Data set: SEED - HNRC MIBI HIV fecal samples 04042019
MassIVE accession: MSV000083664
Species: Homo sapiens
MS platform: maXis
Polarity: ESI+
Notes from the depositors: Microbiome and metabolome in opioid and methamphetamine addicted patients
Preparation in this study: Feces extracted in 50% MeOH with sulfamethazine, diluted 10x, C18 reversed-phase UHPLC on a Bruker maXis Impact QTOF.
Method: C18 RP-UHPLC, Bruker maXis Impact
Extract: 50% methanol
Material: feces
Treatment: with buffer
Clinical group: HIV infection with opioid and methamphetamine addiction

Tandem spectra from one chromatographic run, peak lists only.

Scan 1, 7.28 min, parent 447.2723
{"peaks": [[447.271, 1000], [369.296, 17], [337.166, 14], [335.144, 19], [169.049, 19], [166.092, 24], [165.092, 317], [163.113, 14], [137.099, 15], [127.043, 19], [109.103, 27], [95.089, 17]]}

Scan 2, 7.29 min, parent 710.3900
{"peaks": [[710.390, 1000], [708.460, 21], [707.747, 6], [707.450, 79], [706.464, 10], [652.400, 6], [651.406, 12], [481.367, 7], [277.218, 14], [233.192, 7], [191.111, 5], [177.060, 10], [147.081, 5], [130.034, 6]]}

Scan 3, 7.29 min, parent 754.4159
{"peaks": [[754.418, 1000], [752.470, 69], [751.477, 179], [750.480, 45], [279.229, 17], [277.214, 24], [233.190, 14], [133.087, 16]]}

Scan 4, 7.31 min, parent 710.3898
{"peaks": [[710.391, 1000], [708.446, 24], [707.452, 64], [706.450, 18], [671.325, 6], [652.409, 6], [651.409, 16], [481.352, 6], [278.225, 7], [277.218, 16], [209.120, 6], [165.090, 9]]}

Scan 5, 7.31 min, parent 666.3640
{"peaks": [[666.364, 1000], [664.432, 23], [663.425, 61], [662.425, 6], [608.387, 7], [607.383, 20], [416.166, 5], [339.286, 5], [133.087, 7], [132.032, 6], [121.066, 7], [86.006, 7]]}

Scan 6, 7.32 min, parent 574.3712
{"peaks": [[574.371, 1000], [572.353, 30], [572.295, 56], [571.364, 15], [571.294, 119], [557.368, 13], [451.306, 23], [450.290, 79], [449.288, 282], [233.193, 18], [191.106, 13], [165.091, 16], [89.062, 15]]}

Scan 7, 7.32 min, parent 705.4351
{"peaks": [[705.439, 1000], [703.367, 524], [560.378, 186], [303.234, 297], [278.222, 292], [277.215, 828], [259.207, 297], [255.161, 188], [234.198, 205], [233.191, 779], [218.082, 439], [209.119, 378], [191.106, 225], [174.060, 969], [147.084, 223], [133.087, 515], [130.033, 644], [86.008, 288]]}

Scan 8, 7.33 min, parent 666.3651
{"peaks": [[666.363, 1000], [664.420, 8], [663.424, 46], [662.416, 6], [608.393, 7], [607.382, 35], [339.296, 9], [278.225, 7], [233.191, 6], [133.088, 9], [130.035, 6], [88.003, 6]]}

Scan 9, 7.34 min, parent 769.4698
{"peaks": [[769.469, 1000], [767.463, 15], [766.519, 15], [766.447, 10], [647.431, 11], [277.220, 13], [233.189, 13], [177.112, 11], [101.063, 9], [89.061, 8]]}

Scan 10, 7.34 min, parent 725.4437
{"peaks": [[725.443, 1000], [723.510, 6], [723.410, 6], [722.484, 6], [722.417, 13], [491.280, 5], [278.233, 6], [277.217, 10], [265.169, 6], [233.191, 18], [165.096, 5], [133.086, 17], [101.063, 9]]}

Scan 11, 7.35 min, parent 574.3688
{"peaks": [[574.369, 1000], [572.289, 109], [571.293, 289], [519.328, 80], [450.288, 167], [449.289, 277], [444.199, 67], [365.302, 57], [278.219, 52], [277.215, 103], [233.192, 74], [195.140, 43], [174.061, 110], [165.091, 123], [133.089, 42], [130.033, 69], [89.061, 42]]}

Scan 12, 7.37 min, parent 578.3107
{"peaks": [[578.312, 1000], [576.385, 11], [575.374, 23], [559.385, 6], [520.337, 8], [519.332, 35], [450.286, 8], [277.217, 16], [233.193, 7], [220.081, 5], [177.055, 7], [165.091, 6], [133.085, 6]]}

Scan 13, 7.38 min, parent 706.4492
{"peaks": [[706.450, 1000], [703.470, 11], [582.381, 11], [581.369, 28], [471.346, 10], [450.299, 9], [278.217, 16], [277.217, 42], [233.192, 36], [221.082, 10], [177.053, 16], [133.091, 11], [121.064, 9], [101.060, 26]]}

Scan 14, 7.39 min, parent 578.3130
{"peaks": [[578.312, 1000], [576.397, 9], [576.360, 9], [575.377, 36], [519.328, 31], [450.291, 10], [449.282, 6], [358.284, 10], [357.279, 9], [277.233, 7], [233.191, 13], [201.164, 8], [89.063, 6]]}

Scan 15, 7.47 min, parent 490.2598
{"peaks": [[490.259, 1000], [488.364, 50], [487.354, 105], [431.280, 71], [109.101, 21]]}

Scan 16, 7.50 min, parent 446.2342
{"peaks": [[446.234, 1000], [443.332, 76], [430.240, 42], [317.200, 41], [93.070, 42]]}

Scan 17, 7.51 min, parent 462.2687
{"peaks": [[462.268, 1000], [446.267, 51], [445.262, 240], [444.258, 880], [416.262, 37], [405.257, 37], [283.270, 29], [248.077, 29], [210.043, 40], [209.050, 113], [208.043, 421], [203.107, 29], [165.090, 44], [126.091, 30]]}

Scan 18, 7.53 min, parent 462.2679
{"peaks": [[462.268, 1000], [447.252, 58], [445.259, 254], [444.256, 987], [210.045, 54], [209.046, 92], [208.045, 591], [165.034, 56]]}

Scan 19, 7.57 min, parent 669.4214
{"peaks": [[669.419, 1000], [667.444, 153], [613.439, 36], [464.286, 126], [208.066, 54], [126.025, 41]]}

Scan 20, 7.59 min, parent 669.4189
{"peaks": [[669.419, 1000], [667.440, 163], [667.317, 44], [465.280, 42], [464.285, 109], [135.114, 47], [128.955, 50]]}

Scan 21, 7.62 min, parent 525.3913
{"peaks": [[525.387, 277], [523.324, 50], [192.108, 102], [191.105, 1000], [178.133, 27], [177.128, 27], [150.067, 35], [142.025, 31], [89.061, 54]]}

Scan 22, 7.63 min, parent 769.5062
{"peaks": [[769.506, 1000], [194.117, 12], [147.119, 9]]}

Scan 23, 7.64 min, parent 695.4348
{"peaks": [[695.434, 1000], [693.441, 39], [692.488, 33], [692.429, 35], [323.250, 36], [299.259, 35], [233.195, 42], [177.056, 32]]}

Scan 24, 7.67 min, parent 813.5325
{"peaks": [[813.533, 1000], [811.563, 5], [811.515, 5], [810.574, 11], [809.574, 6], [133.089, 7]]}

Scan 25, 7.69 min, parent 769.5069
{"peaks": [[769.507, 1000], [766.545, 7]]}

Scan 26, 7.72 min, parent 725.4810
{"peaks": [[725.480, 1000], [722.517, 9]]}

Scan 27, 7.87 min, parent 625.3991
{"peaks": [[625.395, 56], [623.032, 249], [622.029, 1000], [558.017, 46], [541.009, 30], [540.007, 134], [477.989, 43], [475.994, 32], [455.990, 28], [413.977, 26], [393.972, 30], [331.955, 22]]}

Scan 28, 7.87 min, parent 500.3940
{"peaks": [[498.449, 536], [498.276, 218], [497.367, 187], [497.280, 1000], [393.225, 201], [316.186, 220], [315.181, 478], [165.091, 461], [147.079, 180], [133.088, 201], [127.038, 178], [98.981, 201]]}

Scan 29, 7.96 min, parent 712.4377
{"peaks": [[712.436, 1000], [709.450, 35], [696.589, 48], [436.338, 15], [177.114, 13], [133.087, 19], [112.076, 15], [89.063, 33]]}

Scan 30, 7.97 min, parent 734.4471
{"peaks": [[734.448, 1000], [690.915, 50], [690.425, 50], [554.335, 44], [309.096, 50], [308.092, 633], [233.060, 142], [179.050, 280], [177.113, 63], [166.096, 51], [165.092, 315], [163.026, 36], [162.023, 160], [133.088, 37], [117.094, 26]]}
